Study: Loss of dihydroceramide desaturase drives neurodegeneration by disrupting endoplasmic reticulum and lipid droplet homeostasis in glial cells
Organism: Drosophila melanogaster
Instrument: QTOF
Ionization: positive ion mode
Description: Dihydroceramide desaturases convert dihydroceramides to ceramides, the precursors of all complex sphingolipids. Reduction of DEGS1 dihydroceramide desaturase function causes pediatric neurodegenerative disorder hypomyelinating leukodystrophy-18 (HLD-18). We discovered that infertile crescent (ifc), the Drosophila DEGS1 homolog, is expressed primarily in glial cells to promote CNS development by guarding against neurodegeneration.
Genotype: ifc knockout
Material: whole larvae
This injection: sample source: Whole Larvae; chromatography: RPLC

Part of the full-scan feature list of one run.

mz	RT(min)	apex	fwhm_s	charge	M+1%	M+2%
223.064	6.70	4.5e3	5	1	26	-
371.101	6.70	3.4e3	6	1	41	36
445.119	6.70	3.2e3	6	-	-	-
481.158	6.70	2.9e3	5	1	48	22
281.051	6.70	2.8e3	5	-	-	-
207.032	6.70	2.3e3	6	-	-	-
570.457	6.70	1.9e3	13	-	-	-
446.121	6.70	1.7e3	5	-	-	-
167.056	6.70	1.7e3	4	-	-	-
297.082	6.70	4.0e3	5	1	33	-
501.086	6.70	2.2e3	5	1	40	48
485.113	6.71	3.7e3	6	1	39	-
225.209	6.72	3.8e3	84	-	-	-
355.242	6.75	2.2e3	85	-	-	-
369.384	6.78	1.4e3	9	-	-	-
526.431	6.79	1.6e3	15	-	-	-
241.222	6.81	3.2e3	84	-	-	-
623.349	6.87	2.5e3	6	1	41	-
266.244	6.88	2.7e3	82	-	-	-
114.091	6.89	1.9e3	17	-	-	-
482.405	6.94	1.6e3	19	1	45	-
431.385	6.99	1.6e3	9	-	-	-
522.329	7.04	6.4e3	6	1	36	8
544.310	7.05	1.6e3	7	1	45	-
521.385	7.05	1.5e3	6	2	69	-
526.431	7.10	1.6e3	7	-	-	-
239.225	7.11	8.4e3	84	-	-	-
471.326	7.13	2.4e3	6	1	36	-
499.372	7.13	1.8e3	6	-	-	-
590.456	7.14	8.9e3	6	1	41	12
576.440	7.14	3.6e3	7	1	44	19
400.380	7.14	3.2e3	7	1	33	-
533.373	7.14	2.1e3	5	1	39	-
359.273	7.14	9.7e3	6	1	27	11
527.292	7.14	8.5e3	6	1	33	13
123.091	7.15	1.8e3	35	-	-	-
602.433	7.19	2.7e3	7	1	47	-
477.359	7.23	2.0e3	6	2	60	-
482.405	7.23	1.6e3	9	1	35	-
408.294	7.23	1.5e3	6	-	-	-
439.213	7.27	1.6e3	84	-	-	-
454.389	7.29	4.6e3	9	1	37	-
427.390	7.30	9.5e3	7	-	-	-
455.346	7.31	2.2e3	5	2	42	-
892.656	7.31	2.1e3	6	1	49	-
343.147	7.36	1.8e3	89	-	-	-
300.290	7.36	1.5e3	7	1	33	-
152.058	7.38	2.1e3	7	-	-	-
397.295	7.38	1.9e3	7	1	37	-
438.379	7.38	1.7e3	6	-	-	-
571.329	7.39	2.2e3	8	1	23	-
240.229	7.40	1.8e3	73	-	-	-
586.300	7.40	1.7e3	7	1	38	-
848.630	7.41	3.2e3	5	1	43	18
570.326	7.42	6.4e3	8	-	-	-
434.846	7.48	2.0e3	156	-	-	-
394.353	7.49	1.5e3	7	-	-	-
804.604	7.53	4.2e3	6	1	48	15
695.363	7.54	5.1e3	3	-	-	-
696.379	7.55	7.6e3	6	1	40	11
515.351	7.55	4.6e3	6	1	42	13
616.471	7.55	2.1e3	6	1	49	-
385.289	7.55	1.9e3	6	1	41	-
553.307	7.56	1.9e3	7	1	33	-
679.418	7.56	1.8e3	6	1	59	-
537.333	7.57	7.5e3	6	1	35	12
674.463	7.57	3.9e3	5	1	41	12
430.389	7.57	1.8e3	8	-	-	-
533.334	7.61	1.5e3	11	-	-	-
442.389	7.62	2.2e3	12	1	32	-
760.578	7.63	5.5e3	6	1	46	13
453.228	7.67	2.2e3	10	-	-	-
227.207	7.68	1.6e3	83	-	-	-
214.919	7.72	1.9e3	58	-	-	-
317.241	7.72	2.1e3	59	-	-	-
716.552	7.74	6.5e3	7	1	43	14
427.304	7.76	6.5e3	6	1	27	10
236.903	7.76	1.5e3	88	-	-	-
228.196	7.77	1.4e3	8	-	-	-
563.265	7.77	6.8e3	6	1	35	11
422.347	7.77	2.2e3	5	1	31	-
280.264	7.78	4.5e3	7	-	-	-
201.103	7.78	2.7e3	23	-	-	-
283.283	7.78	2.5e3	7	-	-	-
210.111	7.78	1.4e3	11	-	-	-
403.233	7.79	5.6e3	9	-	-	-
276.196	7.79	1.8e3	7	-	-	-
170.118	7.79	1.5e3	8	-	-	-
506.334	7.80	3.6e3	5	1	32	-
84.960	7.80	2.9e3	102	-	-	-
320.256	7.80	2.2e3	8	-	-	-
288.912	7.80	1.9e3	19	-	-	-
123.087	7.80	1.7e3	9	-	-	-
266.928	7.80	1.6e3	33	-	-	-
113.081	7.81	1.7e3	22	-	-	-
632.791	7.81	1.4e3	175	-	-	-
296.259	7.82	4.8e3	11	-	-	-
256.264	7.82	4.2e3	6	1	23	-
298.274	7.82	1.4e3	10	-	-	-
361.223	7.82	1.5e3	7	-	-	-
354.336	7.83	2.4e3	9	-	-	-
482.324	7.84	5.6e3	7	1	34	9
440.410	7.86	9.6e3	6	1	33	-
672.525	7.87	6.7e3	6	1	43	11
628.499	7.99	6.4e3	6	1	36	10
439.213	7.99	1.6e3	24	-	-	-
241.222	8.01	3.1e3	24	-	-	-
266.244	8.04	2.8e3	21	-	-	-
355.242	8.04	2.4e3	22	-	-	-
239.225	8.05	8.4e3	24	-	-	-
453.229	8.05	2.0e3	20	-	-	-
227.206	8.07	1.6e3	22	-	-	-
533.352	8.10	2.5e3	6	-	-	-
152.057	8.10	1.7e3	7	-	-	-
152.059	8.11	1.4e3	6	-	-	-
554.331	8.12	1.7e3	7	1	43	-
109.076	8.12	1.4e3	10	-	-	-
532.349	8.13	6.5e3	7	-	-	-
584.473	8.14	5.0e3	6	1	37	-
442.389	8.15	4.9e3	8	1	29	-
418.878	8.15	4.0e3	460	-	-	-
369.257	8.15	2.7e3	22	-	-	-
563.349	8.16	2.7e3	6	1	51	-
541.367	8.16	1.6e3	5	-	-	-
225.209	8.19	3.6e3	25	-	-	-
414.322	8.25	2.4e3	6	1	38	-
540.447	8.26	4.2e3	6	1	33	-
436.303	8.27	1.6e3	5	-	-	-
85.051	8.28	1.9e3	17	-	-	-
123.091	8.28	1.7e3	32	-	-	-
317.241	8.35	2.3e3	40	-	-	-
376.319	8.38	2.0e3	7	1	36	-
355.242	8.38	1.6e3	11	-	-	-
283.283	8.39	3.2e3	9	-	-	-
455.457	8.39	2.4e3	6	1	33	-
398.376	8.39	1.8e3	6	-	-	-
336.326	8.40	1.8e3	5	-	-	-
496.421	8.41	3.0e3	7	-	-	-
354.337	8.41	2.7e3	7	-	-	-
240.229	8.41	1.6e3	8	-	-	-
266.244	8.43	2.3e3	10	-	-	-
453.228	8.44	1.6e3	10	-	-	-
567.177	8.51	1.5e3	7	-	-	-
545.195	8.52	1.4e3	8	-	-	-
712.588	8.53	1.4e3	7	-	-	-
348.311	8.54	9.5e3	6	1	21	7
707.503	8.54	7.4e3	6	1	38	19
690.533	8.54	6.5e3	5	-	-	-
396.897	8.54	5.2e3	459	-	-	-
685.576	8.54	4.9e3	4	-	-	-
239.234	8.54	3.2e3	3	-	-	-
770.668	8.54	2.1e3	6	1	58	-
713.585	8.55	6.4e3	6	1	44	13
727.601	8.55	3.5e3	6	1	52	-
551.201	8.55	2.9e3	6	1	37	-
529.218	8.55	2.3e3	6	1	46	-
573.193	8.55	2.2e3	7	1	29	-
706.506	8.55	2.1e3	5	-	-	-
756.653	8.55	1.9e3	6	1	57	-
313.274	8.55	2.8e3	6	-	-	-
415.235	8.55	2.0e3	7	-	-	-
320.256	8.55	2.0e3	9	-	-	-
683.543	8.56	5.5e3	7	1	45	-
399.259	8.56	2.4e3	6	-	-	-
318.241	8.56	2.0e3	12	-	-	-
369.242	8.57	5.3e3	8	-	-	-
452.395	8.57	2.9e3	6	1	30	-
425.214	8.60	4.1e3	17	-	-	-
638.803	8.63	1.6e3	280	-	-	-
554.345	8.70	1.5e3	6	-	-	-
408.368	8.74	2.6e3	6	1	23	-
645.467	8.74	1.6e3	6	2	57	-
430.389	8.75	1.7e3	7	1	34	-
439.213	8.75	1.7e3	19	-	-	-
266.244	8.77	2.7e3	102	-	-	-
225.209	8.78	4.1e3	105	1	25	-
623.453	8.79	1.5e3	7	2	66	-
1138.278	8.81	2.3e3	7	-	-	-
123.090	8.81	1.8e3	38	-	-	-
1136.608	8.83	4.1e3	8	3	200	-
456.830	8.87	1.6e3	123	-	-	-
601.441	8.89	1.6e3	8	2	71	-
458.421	8.89	1.6e3	7	1	39	-
364.342	8.91	1.9e3	6	-	-	-
579.427	8.99	1.7e3	8	1	37	-
228.198	9.04	1.5e3	5	-	-	-
557.415	9.06	1.9e3	6	2	82	-
581.186	9.09	1.8e3	6	1	50	38
228.196	9.09	1.4e3	5	-	-	-
371.101	9.09	9.3e3	6	1	34	26
537.149	9.09	1.8e3	5	1	52	36
559.131	9.09	1.6e3	5	-	-	-
223.064	9.10	1.5e3	6	-	-	-
343.147	9.14	1.5e3	74	-	-	-
369.257	9.14	2.9e3	101	-	-	-
239.225	9.15	8.6e3	105	-	-	-
535.401	9.17	2.0e3	7	2	80	-
240.229	9.28	2.1e3	47	-	-	-
440.860	9.29	3.2e3	330	-	-	-
513.388	9.30	2.1e3	8	-	-	-
491.375	9.38	2.1e3	6	2	61	-
129.102	9.41	1.7e3	2	-	-	-
550.360	9.47	1.7e3	5	1	33	-
469.362	9.49	2.2e3	5	2	43	-
453.228	9.49	2.2e3	79	-	-	-
920.687	9.49	1.8e3	6	1	65	-
355.242	9.53	1.8e3	105	-	-	-
539.349	9.56	9.2e3	6	1	30	12
517.367	9.56	5.6e3	6	-	-	-
618.488	9.57	2.8e3	5	1	40	-
555.323	9.57	2.2e3	7	1	37	-
387.304	9.57	2.1e3	7	-	-	-
518.369	9.58	1.9e3	7	1	38	-
876.662	9.59	2.8e3	7	1	46	18
447.348	9.59	1.5e3	6	-	-	-
228.197	9.60	2.1e3	9	-	-	-
455.335	9.69	2.0e3	7	1	35	-
832.635	9.70	3.5e3	6	1	52	19
411.326	9.78	2.8e3	6	-	-	-
788.609	9.82	3.6e3	7	1	45	18
413.321	9.86	1.8e3	7	-	-	-
644.503	9.87	2.1e3	6	1	54	-
565.364	9.88	7.1e3	6	1	43	11
543.382	9.88	4.3e3	7	1	32	13
581.339	9.89	1.7e3	7	1	36	-
654.332	9.90	1.6e3	6	-	-	-
738.426	9.92	1.8e3	7	1	46	-
744.583	9.95	3.3e3	6	1	48	-
93.037	9.97	1.7e3	8	-	-	-
458.420	10.04	2.2e3	7	1	36	-
399.208	10.06	1.8e3	98	-	-	-
700.557	10.08	2.7e3	6	-	-	-
462.844	10.08	1.7e3	187	-	-	-
123.091	10.11	1.9e3	115	-	-	-
450.379	10.17	3.2e3	8	-	-	-
415.342	10.19	1.9e3	7	-	-	-
471.309	10.20	2.0e3	9	1	37	-
227.207	10.22	1.5e3	104	-	-	-
656.531	10.23	2.0e3	7	1	44	-
241.222	10.26	3.6e3	105	1	17	-
458.421	10.29	2.6e3	7	-	-	-
1604.553	10.34	4.7e3	7	-	-	-
1279.046	10.34	3.9e3	7	1	63	-
284.294	10.34	1.6e3	12	-	-	-
1598.304	10.35	8.7e3	8	2	286	-
1279.246	10.35	5.6e3	7	1	30	-
510.356	10.35	2.4e3	7	1	34	-
1602.810	10.36	3.4e3	8	2	144	-
1602.558	10.36	1.8e3	9	2	246	-
1279.849	10.36	4.5e3	7	-	-	-
1598.052	10.36	2.9e3	7	-	-	-
1278.845	10.36	2.6e3	6	-	-	-
1284.044	10.36	2.2e3	8	-	-	-
1284.244	10.36	2.0e3	7	-	-	-
1279.447	10.37	5.3e3	8	-	-	-
1604.055	10.37	4.8e3	8	1	67	-
1279.647	10.38	5.0e3	8	1	12	-
1283.844	10.38	2.3e3	8	-	-	-
1283.444	10.38	1.7e3	7	-	-	-
1283.642	10.39	2.5e3	8	1	36	-
288.913	10.41	1.7e3	127	-	-	-
703.508	10.51	1.7e3	7	1	40	-
266.244	10.54	1.9e3	8	-	-	-
355.242	10.55	1.8e3	10	-	-	-
681.495	10.59	1.6e3	9	1	41	-
341.305	10.60	2.6e3	6	-	-	-
763.566	10.61	2.7e3	5	1	66	33
359.316	10.61	2.6e3	6	1	32	-
746.595	10.61	1.6e3	5	-	-	-
747.592	10.62	6.5e3	5	1	46	14
381.298	10.62	3.1e3	5	1	37	-
739.605	10.62	2.1e3	5	1	51	-
397.272	10.62	1.8e3	7	1	31	-
490.338	10.62	1.6e3	28	-	-	-
659.483	10.68	2.0e3	9	2	84	-
1085.612	10.69	6.8e3	8	1	26	-
310.311	10.69	6.2e3	7	1	23	-
1086.281	10.69	3.1e3	7	-	-	-
1084.944	10.70	3.6e3	7	-	-	-
1085.947	10.71	5.5e3	7	1	12	-
1085.279	10.72	6.3e3	8	-	-	-
622.444	10.72	5.6e3	7	1	42	13
264.899	10.73	1.9e3	69	-	-	-
317.241	10.74	2.8e3	140	-	-	-
468.441	10.75	4.7e3	7	1	30	-
637.469	10.77	2.5e3	9	2	70	-
615.456	10.85	2.1e3	9	2	65	-
413.266	10.90	1.8e3	13	-	-	-
595.208	10.93	1.7e3	12	-	-	-
826.731	10.94	3.2e3	10	-	-	-
579.234	10.94	3.9e3	10	-	-	-
170.118	10.94	1.9e3	6	-	-	-
771.654	10.94	1.6e3	8	1	31	-
427.291	10.95	5.3e3	8	-	-	-
268.271	10.95	1.4e3	7	-	-	-
276.196	10.95	1.4e3	10	-	-	-
296.259	10.96	3.8e3	12	-	-	-
593.442	10.96	2.0e3	8	2	72	-
198.953	10.97	7.4e3	559	-	-	-
511.255	10.97	3.0e3	9	-	-	-
341.305	10.98	9.5e3	7	1	28	-
397.272	10.98	7.5e3	11	1	27	-
403.233	10.98	4.9e3	11	1	26	-
801.575	10.98	3.6e3	5	1	52	18
785.598	10.98	3.0e3	6	1	63	40
428.294	10.98	2.2e3	8	-	-	-
391.284	10.99	5.2e3	11	1	25	-
762.569	10.99	4.5e3	6	-	-	-
768.650	10.99	3.6e3	7	-	-	-
647.569	10.99	1.7e3	15	1	55	-
220.935	10.99	8.0e3	437	-	-	-
601.225	10.99	4.0e3	11	-	-	-
557.249	10.99	4.0e3	8	1	34	22
149.023	10.99	2.0e3	13	-	-	-
285.280	10.99	1.7e3	7	-	-	-
580.235	10.99	1.5e3	9	1	51	-
95.085	10.99	1.4e3	9	-	-	-
267.268	11.00	6.1e3	7	-	-	-
443.268	11.00	3.9e3	9	1	37	17
625.587	11.00	3.4e3	12	-	-	-
573.226	11.00	2.3e3	8	1	33	-
725.610	11.00	1.6e3	7	1	50	-
109.101	11.00	1.5e3	9	-	-	-
782.666	11.01	2.9e3	8	-	-	-
378.349	11.01	1.9e3	7	-	-	-
284.294	11.01	1.6e3	11	-	-	-
228.196	11.01	1.5e3	11	-	-	-
297.261	11.01	1.4e3	9	-	-	-
57.070	11.02	2.6e3	12	-	-	-
123.090	11.02	2.0e3	91	-	-	-
449.279	11.02	2.0e3	9	-	-	-
966.630	11.02	1.8e3	5	1	83	-
812.715	11.04	3.3e3	10	1	56	26
280.264	11.04	3.1e3	12	-	-	-
798.699	11.04	1.7e3	10	1	44	-
371.316	11.04	1.4e3	11	-	-	-
827.733	11.04	1.6e3	10	-	-	-
626.591	11.05	1.5e3	11	-	-	-
320.256	11.06	2.3e3	13	-	-	-
571.430	11.07	1.9e3	11	2	61	-
425.214	11.09	2.7e3	17	1	30	-
127.073	11.17	2.0e3	71	-	-	-
336.326	11.18	3.4e3	7	1	27	-
549.417	11.18	2.1e3	8	2	63	-
240.229	11.19	1.5e3	34	-	-	-
648.460	11.22	1.1e4	7	1	36	10
580.398	11.24	1.6e3	6	-	-	-
655.205	11.27	3.3e3	6	1	56	47
371.101	11.27	2.6e3	5	-	-	-
527.405	11.27	1.9e3	6	2	66	-
649.124	11.27	1.9e3	6	1	66	60
266.244	11.27	1.8e3	52	-	-	-
635.490	11.28	1.8e3	20	-	-	-
633.151	11.28	1.7e3	6	1	54	41
1090.140	11.29	1.4e3	10	-	-	-
236.903	11.30	1.4e3	16	-	-	-
202.925	11.33	1.6e3	33	-	-	-
227.207	11.34	1.8e3	23	-	-	-
505.390	11.38	1.6e3	7	-	-	-
241.222	11.39	3.2e3	102	-	-	-
369.257	11.39	2.4e3	75	-	-	-
242.917	11.42	4.5e3	135	-	-	-
401.343	11.43	1.4e3	6	-	-	-
458.421	11.44	6.1e3	7	1	36	-
368.425	11.46	3.5e3	114	-	-	-
484.436	11.54	9.2e3	8	1	36	-
225.209	11.55	3.6e3	104	-	-	-
579.449	11.56	3.2e3	6	1	26	-
413.266	11.59	5.0e3	6	-	-	-
478.389	11.59	2.9e3	7	1	39	-
391.284	11.60	6.5e3	7	1	28	-
429.241	11.60	1.8e3	6	-	-	-
904.691	11.60	1.5e3	7	-	-	-
492.405	11.61	4.7e3	7	1	33	-
414.270	11.62	2.1e3	6	-	-	-
149.023	11.62	2.0e3	9	-	-	-
395.331	11.63	2.2e3	7	1	43	-
355.242	11.63	1.9e3	74	-	-	-
493.410	11.63	1.7e3	7	-	-	-
636.460	11.70	3.5e3	7	1	61	21
664.511	11.70	2.0e3	27	-	-	-
860.666	11.71	1.7e3	7	-	-	-
606.413	11.72	2.1e3	8	-	-	-
665.012	11.73	1.6e3	24	-	-	-
453.229	11.74	1.4e3	102	-	-	-
567.380	11.83	2.4e3	7	1	43	-
371.316	11.83	1.8e3	7	-	-	-
393.298	11.85	1.9e3	8	-	-	-
816.641	11.87	1.7e3	9	-	-	-
239.225	11.89	7.7e3	105	-	-	-
123.088	11.94	1.6e3	4	-	-	-
694.033	11.97	1.6e3	22	-	-	-
950.634	11.99	3.4e3	6	1	72	24
85.910	11.99	2.0e3	41	-	-	-
772.614	12.00	1.9e3	6	1	41	-
971.564	12.01	3.2e3	6	1	70	37
955.590	12.01	2.5e3	6	1	69	-
606.413	12.01	2.0e3	8	-	-	-
493.422	12.01	1.6e3	7	1	39	-
458.420	12.03	2.8e3	7	1	39	-
